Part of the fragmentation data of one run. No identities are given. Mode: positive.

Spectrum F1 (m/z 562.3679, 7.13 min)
strong (>30%): 562.367
medium (5-30%): 559.415 560.413
weak (<5%): 53.904 235.128 261.145 283.263 290.709 315.177 333.257 347.250 359.213 365.268 389.258 395.094 487.362 559.345 560.356

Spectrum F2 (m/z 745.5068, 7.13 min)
strong (>30%): 745.504
medium (5-30%): 463.246
weak (<5%): 184.071 375.181 415.193 417.221 419.242 429.264 431.283 445.249 501.320 603.416 627.399 641.897 725.454 741.479 743.408 743.506

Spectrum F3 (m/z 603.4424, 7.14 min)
strong (>30%): 603.442
medium (5-30%): 163.106 228.133 246.153 275.146 291.188 370.193 431.237 542.349 601.412
weak (<5%): 88.929 91.054 131.064 180.202 230.767 279.213 535.338 601.374

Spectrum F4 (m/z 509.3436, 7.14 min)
strong (>30%): 509.341
medium (5-30%): 105.066 123.120 128.060 130.057 133.109 145.101 159.115 169.100 197.079 203.150 253.108 313.272 339.288 392.330 467.349 506.363 507.339

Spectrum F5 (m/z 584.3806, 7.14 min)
strong (>30%): 584.380
medium (5-30%): 115.079 145.100 146.103 182.088 261.151 265.144 266.142 311.248 317.171 371.217 421.264 479.310 565.400 581.374 581.383 581.405 582.397

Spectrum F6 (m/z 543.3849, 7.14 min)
strong (>30%): 540.854 543.383
medium (5-30%): 233.119 287.131 361.239 540.351 541.358 541.421
weak (<5%): 88.896 93.066 103.063 105.071 125.093 193.030 195.100 537.341 539.311 541.850

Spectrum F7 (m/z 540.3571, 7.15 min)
strong (>30%): 540.358
weak (<5%): 102.068 147.084 149.148 168.876 232.144 265.145 287.124 313.277 333.241 495.439 499.286 525.384 537.352 537.394 538.357 538.364 538.451

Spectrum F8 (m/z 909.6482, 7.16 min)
strong (>30%): 909.649
weak (<5%): 107.083 207.143 263.208 295.151 345.222 351.179 359.205 449.308 499.382 509.347 510.350 716.428 884.493 905.551 906.594 907.572 907.647

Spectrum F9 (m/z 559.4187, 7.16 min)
strong (>30%): 559.419
medium (5-30%): 233.113 235.131 261.148 263.162 301.213 302.220 347.253 348.258 557.374
weak (<5%): 123.120 147.118 233.078 271.148 291.187 314.296 483.299 535.376

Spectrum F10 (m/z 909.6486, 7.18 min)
strong (>30%): 909.647
weak (<5%): 375.191 389.256 429.361 447.300 451.303 459.275 509.337 521.377 581.412 598.421 605.375 609.810 659.459 905.596 906.601 907.558 907.603

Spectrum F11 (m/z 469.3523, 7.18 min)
strong (>30%): 133.106 146.104 147.081 152.057 155.101 156.973 163.144 171.118 172.124 339.289 466.318 466.821 467.325
medium (5-30%): 109.063 135.115 147.122 161.129 163.119

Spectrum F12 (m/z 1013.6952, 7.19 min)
strong (>30%): 1013.693
medium (5-30%): 219.057 506.280 531.343 945.665 1011.641
weak (<5%): 47.926 161.101 293.138 303.155 371.226 411.306 431.273 487.345 493.347 511.276 519.327 523.355

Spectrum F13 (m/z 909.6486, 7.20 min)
strong (>30%): 909.647
weak (<5%): 192.141 232.796 233.123 361.193 371.225 481.258 481.333 485.365 495.360 521.340 613.352 615.320 625.369 905.596 906.304 906.637 907.586

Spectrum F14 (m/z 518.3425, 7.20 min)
strong (>30%): 515.387 516.389 518.340
medium (5-30%): 209.078 265.102
weak (<5%): 112.993 207.059 221.164 239.134 266.174 279.222 290.862 313.267 341.233 356.730 511.811 515.832 516.478

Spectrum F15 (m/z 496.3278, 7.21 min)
strong (>30%): 496.329
medium (5-30%): 493.342
weak (<5%): 121.099 123.080 141.095 149.104 167.107 192.067 213.117 239.232 243.119 252.233 260.100 293.264 313.275 466.819 481.344 494.346

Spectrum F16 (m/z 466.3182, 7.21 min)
strong (>30%): 466.318
weak (<5%): 95.086 125.061 129.075 139.072 149.980 153.056 165.090 172.089 192.155 201.138 215.121 217.157 301.225 333.290 400.297 407.314 423.124

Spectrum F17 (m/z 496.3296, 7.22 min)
strong (>30%): 496.329
medium (5-30%): 171.102 313.273 481.347 493.341
weak (<5%): 109.071 125.097 149.133 185.047 223.132 227.119 237.253 253.144 296.368 314.271 378.264 381.271 494.353

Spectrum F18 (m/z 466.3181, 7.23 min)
strong (>30%): 466.320
medium (5-30%): 107.084 313.274 333.189 401.311 463.329 464.350
weak (<5%): 109.104 119.085 129.985 133.103 149.065 163.106 181.111 195.149 214.889 420.870 463.890

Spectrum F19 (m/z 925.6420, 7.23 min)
strong (>30%): 925.644
medium (5-30%): 523.359 524.364 922.013
weak (<5%): 184.070 211.095 313.278 465.308 525.365 526.400 545.348 565.976 570.349 613.399 631.423 922.658 923.008 923.631

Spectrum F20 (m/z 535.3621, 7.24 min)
strong (>30%): 533.385 535.356
medium (5-30%): 93.072 95.088 121.100 151.976 159.136 165.129 195.064 197.075 208.122 265.131 277.147 295.188 313.260 430.330 495.333 532.366

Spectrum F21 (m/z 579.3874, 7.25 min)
strong (>30%): 267.122 579.389
medium (5-30%): 121.097 313.278 323.144 323.178 576.400 577.398
weak (<5%): 137.062 139.038 173.100 211.065 234.066 314.280 531.069 539.335 563.333 575.881

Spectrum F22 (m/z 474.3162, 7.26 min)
strong (>30%): 472.390 474.316
medium (5-30%): 195.101 200.075 211.114 233.111 251.054 277.167 307.108 311.251 319.233 321.233 363.177 379.896 395.237 471.367 471.411 472.327

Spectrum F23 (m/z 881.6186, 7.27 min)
strong (>30%): 881.620
medium (5-30%): 523.369 879.608
weak (<5%): 128.063 286.986 313.285 383.310 432.251 437.326 479.348 495.240 521.343 524.358 575.204 877.602 878.585 879.485 879.545

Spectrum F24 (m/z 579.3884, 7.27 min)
strong (>30%): 579.389
medium (5-30%): 157.099 265.103 267.119 286.784 313.274 323.139 323.184 509.848 576.425 577.373
weak (<5%): 119.083 135.116 184.110 228.123 289.139 431.408 576.882

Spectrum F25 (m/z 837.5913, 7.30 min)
strong (>30%): 837.592
weak (<5%): 129.033 171.104 184.072 193.016 312.199 366.132 493.264 493.343 495.371 521.365 523.362 545.342 546.343 565.370 631.338 833.593 835.558

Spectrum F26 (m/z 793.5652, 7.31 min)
strong (>30%): 793.564
weak (<5%): 161.096 183.115 184.075 244.819 251.123 267.153 281.244 359.176 435.331 485.292 487.341 491.330 575.352 717.588 790.551 790.656 791.539

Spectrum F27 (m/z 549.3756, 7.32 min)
strong (>30%): 549.375
medium (5-30%): 209.075 211.095 339.287 471.355 533.376 547.362
weak (<5%): 91.054 121.881 213.097 215.092 262.324 265.095 340.288 485.258 489.338 514.785 546.357

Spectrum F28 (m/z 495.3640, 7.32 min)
strong (>30%): 495.365
medium (5-30%): 97.064 108.054 125.096 183.101 193.110 197.132 217.137 265.131 275.854 307.281 314.263 378.287 433.102 437.533 439.369 491.829 492.339

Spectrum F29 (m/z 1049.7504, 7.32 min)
strong (>30%): 523.360 524.358 549.376 550.378
medium (5-30%): 109.097 211.097 233.118 339.291 521.340 537.368 545.344 548.364 550.475 551.380 847.589 1045.668 1046.685 1047.654

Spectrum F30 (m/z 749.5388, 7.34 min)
strong (>30%): 749.537
weak (<5%): 231.134 280.254 339.073 385.235 391.196 403.267 419.242 420.197 439.230 449.336 515.322 635.180 679.497 687.467 745.508 746.511 747.499

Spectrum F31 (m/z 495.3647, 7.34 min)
strong (>30%): 495.364
medium (5-30%): 183.100 239.125 313.268
weak (<5%): 193.116 204.103 217.149 240.258 255.122 268.949 298.041 336.256 349.307 374.674 381.304 422.140 424.758 493.343

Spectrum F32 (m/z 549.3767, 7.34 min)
strong (>30%): 549.375
medium (5-30%): 209.073 211.096 267.121 339.288 547.361
weak (<5%): 128.065 173.106 177.095 201.244 265.103 268.126 281.280 321.162 400.238 474.703 531.119 546.343

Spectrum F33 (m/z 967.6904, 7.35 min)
strong (>30%): 495.366 967.690
medium (5-30%): 496.368
weak (<5%): 226.952 405.137 419.331 449.329 491.338 493.301 493.348 497.369 499.377 549.370 963.644 964.645 965.650

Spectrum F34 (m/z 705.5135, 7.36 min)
strong (>30%): 705.513
weak (<5%): 149.059 226.957 249.107 249.148 259.204 267.118 347.218 363.198 365.138 402.226 495.148 571.345 617.405 623.121 702.408 702.510 703.458

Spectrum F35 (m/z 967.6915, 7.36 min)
strong (>30%): 967.691
medium (5-30%): 495.365
weak (<5%): 227.129 347.094 425.239 435.274 447.297 486.267 491.345 496.361 499.382 509.404 563.385 573.384 615.394 723.985 964.636 965.659

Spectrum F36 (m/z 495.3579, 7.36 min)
strong (>30%): 107.081 111.076 118.059 137.069 151.075 198.111 217.196 271.155 277.144 313.275 351.205 369.275 380.265 415.321 445.003 457.357 474.743 493.331

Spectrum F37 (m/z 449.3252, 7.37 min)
strong (>30%): 449.326
medium (5-30%): 96.089 123.079 130.923 158.102 159.122 168.995 172.118 173.132 192.183 220.222 287.148 310.234 351.280
weak (<5%): 165.001 171.108 187.169 447.267

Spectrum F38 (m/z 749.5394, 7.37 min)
strong (>30%): 749.536
medium (5-30%): 131.112 191.108 285.139 293.180 297.210 329.256 373.207 385.234 386.236 437.205 445.263 657.087 679.433 745.460 745.541 746.476 747.532

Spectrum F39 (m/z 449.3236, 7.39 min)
strong (>30%): 449.326
medium (5-30%): 108.880 139.966 157.100 159.138 181.119 210.268 211.177 251.123 267.152 298.138 307.180 327.205 329.241 354.316 377.285 447.303 447.346

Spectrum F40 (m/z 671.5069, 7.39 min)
strong (>30%): 671.501
medium (5-30%): 99.075 159.116 183.064 183.107 249.101 345.209 401.230 401.397 402.227 419.240 425.328 651.080 668.464 668.506 669.451 669.915 669.944

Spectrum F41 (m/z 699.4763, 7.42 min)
strong (>30%): 699.473
medium (5-30%): 271.122 337.106 401.226 697.469 697.963
weak (<5%): 125.092 127.115 237.060 255.157 275.161 361.186 402.236 463.792 508.443 617.464 655.354 696.473

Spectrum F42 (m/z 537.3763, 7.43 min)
strong (>30%): 537.376
medium (5-30%): 129.055 137.057 171.116 189.165 209.160 211.137 224.274 260.152 283.151 327.296 331.200 441.214 457.199 478.271 493.229 498.298 535.370

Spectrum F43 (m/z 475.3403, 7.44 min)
strong (>30%): 475.343
medium (5-30%): 93.069 107.085 109.069 119.085 126.920 127.079 133.062 159.113 176.987 184.980 201.168 223.132 252.044 389.907 403.983 471.567 473.330

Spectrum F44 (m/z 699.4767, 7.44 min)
strong (>30%): 699.476
medium (5-30%): 401.230 402.237 695.457 697.471
weak (<5%): 137.141 226.950 260.284 277.108 362.928 371.801 445.226 526.282 540.463 542.425 654.347 655.507 683.475

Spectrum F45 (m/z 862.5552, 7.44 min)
strong (>30%): 862.559
medium (5-30%): 123.063 239.184 459.298 479.333 499.382 514.799 521.372 529.333 587.466 605.495 651.537 858.511 859.027 859.592 860.029 860.541 860.584

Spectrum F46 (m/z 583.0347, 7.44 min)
strong (>30%): 581.401 583.033
medium (5-30%): 167.105 267.159 347.155 375.214 407.199 421.311 427.341 439.341 483.367 544.390 547.371 549.431 557.055 559.404 562.645 581.047

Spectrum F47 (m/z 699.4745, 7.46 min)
strong (>30%): 699.476
medium (5-30%): 291.164 337.108 399.230 401.228 403.241 404.245 413.389 427.226 484.365 697.462
weak (<5%): 157.105 187.087 225.106 378.088 493.374 513.376 696.479

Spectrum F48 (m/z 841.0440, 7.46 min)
strong (>30%): 841.041
medium (5-30%): 226.948 459.311 479.335 536.397 837.523 837.570 838.552 838.868 839.525
weak (<5%): 268.131 386.197 407.198 475.359 566.886 667.366 686.129 838.453

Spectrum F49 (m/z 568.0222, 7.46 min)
strong (>30%): 566.399 568.023
medium (5-30%): 173.132 177.113 193.124 211.102 226.112 246.159 246.206 469.337 488.308 495.333 547.414 553.406 564.426 565.400 565.413 566.361

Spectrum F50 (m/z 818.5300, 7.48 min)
strong (>30%): 818.528
medium (5-30%): 815.552 816.550
weak (<5%): 165.157 166.132 194.123 205.019 209.116 291.195 356.231 375.246 417.332 479.398 513.342 574.309 755.448 780.504 816.390

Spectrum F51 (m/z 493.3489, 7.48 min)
strong (>30%): 453.330 454.331 493.350
medium (5-30%): 163.068 164.182 183.139 197.073 213.208 224.089 229.118 261.137 267.152 335.261 365.265 375.302 455.273 490.798 491.362

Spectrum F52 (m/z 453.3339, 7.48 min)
strong (>30%): 453.332
medium (5-30%): 106.087 145.103 146.039 147.113 148.125 149.131 161.131 173.143 201.165 203.177 217.195 391.337 411.201 412.286 414.348 433.342 451.339

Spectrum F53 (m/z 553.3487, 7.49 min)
strong (>30%): 471.368 472.367 550.376 551.383 553.350
medium (5-30%): 110.110 111.114 161.086 177.050 179.068 179.106 179.144 220.145 472.424 485.386 487.837 499.124 542.957

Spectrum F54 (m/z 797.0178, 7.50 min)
strong (>30%): 797.017
medium (5-30%): 793.551
weak (<5%): 158.990 197.010 209.112 209.146 230.034 322.360 350.248 529.366 665.479 686.510 705.505 777.522 793.122 794.518 794.893 795.497

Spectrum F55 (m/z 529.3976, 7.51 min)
strong (>30%): 105.067 119.109 121.094 161.057 167.077 169.124 179.076 241.199 272.023 287.144 343.172 445.783 461.325 461.367 463.323 494.842 506.034 527.389

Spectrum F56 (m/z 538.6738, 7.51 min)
strong (>30%): 267.123 535.359 538.671
medium (5-30%): 99.045 200.948 211.094 213.101 225.115 265.108 283.289 323.150 327.287 394.257 427.785 489.311 495.351 496.368 536.356

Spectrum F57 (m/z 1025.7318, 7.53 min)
strong (>30%): 1025.730
weak (<5%): 156.956 161.093 287.137 321.261 365.330 405.278 505.352 546.365 551.399 729.448 961.613 1017.620 1021.697 1022.683 1022.739 1023.578 1023.663

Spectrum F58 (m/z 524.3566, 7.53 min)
strong (>30%): 524.361
weak (<5%): 177.082 223.107 305.176 337.267 483.340 485.434 495.983 502.675 508.847 511.123 516.928 521.376 522.377 522.417 522.600

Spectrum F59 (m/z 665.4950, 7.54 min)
strong (>30%): 665.496
medium (5-30%): 209.082 225.070 313.277 353.227 354.238 361.225 409.256 661.339 662.359 662.441 662.937 663.358 663.460 663.938
weak (<5%): 353.185 410.256 542.413

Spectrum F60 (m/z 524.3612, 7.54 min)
strong (>30%): 524.361
weak (<5%): 135.111 183.113 201.086 209.106 257.241 350.262 480.849 483.141 484.383 512.414 516.049 519.565 521.284 521.381 522.294 522.354 522.385

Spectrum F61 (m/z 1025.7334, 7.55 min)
strong (>30%): 1025.733
weak (<5%): 199.143 213.115 429.250 438.903 507.358 547.319 547.394 561.369 615.427 667.449 731.469 955.595 1020.623 1021.673 1022.530 1022.926 1023.668

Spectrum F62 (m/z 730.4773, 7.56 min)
strong (>30%): 730.477
medium (5-30%): 728.495
weak (<5%): 184.893 429.256 504.755 535.398 603.432 661.356 665.496 666.504 698.976 699.463 727.024 727.204 727.398 727.444 727.482 727.976

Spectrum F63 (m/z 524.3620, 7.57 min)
strong (>30%): 524.362
weak (<5%): 163.113 509.386 521.373 522.392

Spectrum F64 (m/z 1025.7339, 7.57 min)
strong (>30%): 1025.732
weak (<5%): 168.850 226.957 383.214 503.332 505.345 547.361 562.383 587.381 753.510 1021.678 1023.301

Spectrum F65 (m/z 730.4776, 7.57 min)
strong (>30%): 730.478
medium (5-30%): 728.495
weak (<5%): 228.198 455.373 505.339 647.468 648.466 659.429 661.369 664.463 665.493 666.489 693.461 715.523 726.933 727.434 727.506 727.938

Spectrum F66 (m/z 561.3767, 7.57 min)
strong (>30%): 249.110 561.376
medium (5-30%): 250.113 263.158 305.135 313.267 524.361 524.853 559.390
weak (<5%): 110.112 219.105 306.101 319.233 338.206 349.278 494.347 525.369 558.408

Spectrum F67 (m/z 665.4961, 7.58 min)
strong (>30%): 665.495
medium (5-30%): 313.274 353.227 409.253 410.261 662.362 662.440 662.942 663.353 663.466
weak (<5%): 289.146 319.223 351.272 370.234 493.379 533.372 547.367 663.105

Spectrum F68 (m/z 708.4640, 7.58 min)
strong (>30%): 708.465
medium (5-30%): 705.385 706.387
weak (<5%): 267.117 298.201 463.340 549.370 573.379 644.486 696.046 704.332 704.505 705.471 705.486 706.001 706.176 706.473 706.921

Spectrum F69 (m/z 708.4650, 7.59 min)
strong (>30%): 708.464
medium (5-30%): 705.385 706.386
weak (<5%): 99.101 144.073 186.112 365.140 465.284 493.370 521.392 639.431 639.439 654.566 671.435 704.497 705.484 705.673 706.482

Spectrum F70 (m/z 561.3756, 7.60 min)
strong (>30%): 561.376
medium (5-30%): 151.117 223.058 233.115 237.287 249.107 263.160 273.163 283.192 286.208 331.225 426.342 524.359 524.863 525.360 525.871 530.347 559.385

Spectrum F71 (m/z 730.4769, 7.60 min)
strong (>30%): 728.499 730.475
medium (5-30%): 265.133 299.148 373.189 377.219 409.244 521.385 647.464 661.352 661.454 663.487 664.448 665.496 666.499 686.956 727.488 727.511

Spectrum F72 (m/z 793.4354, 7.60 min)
strong (>30%): 793.438
medium (5-30%): 673.493 674.491 708.974 791.551
weak (<5%): 181.106 184.072 196.996 253.885 265.105 309.293 323.150 387.254 561.344 567.443 578.151 730.502 758.506

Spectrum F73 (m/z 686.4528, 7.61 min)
strong (>30%): 686.453
weak (<5%): 173.133 245.153 384.225 385.231 386.237 387.253 394.373 425.237 430.921 603.444 658.827 682.919 683.426 683.475 683.963 684.471

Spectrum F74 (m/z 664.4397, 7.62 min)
strong (>30%): 664.440
medium (5-30%): 661.467
weak (<5%): 166.094 209.121 351.208 353.232 361.232 365.146 409.252 547.357 647.914 658.344 660.474 660.910 661.352 662.383 662.456 662.570

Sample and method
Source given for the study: Homo sapiens
Instrument: maXis
Study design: Swab samples were collected from a laptop surface and analysed by LC-MS/MS to profile surface chemistry.
Preparation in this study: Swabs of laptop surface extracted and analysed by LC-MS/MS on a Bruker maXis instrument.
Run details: setting: laptop surface; material: laptop surface swab
Project: laptop v3
Tags: Laptop
Accession: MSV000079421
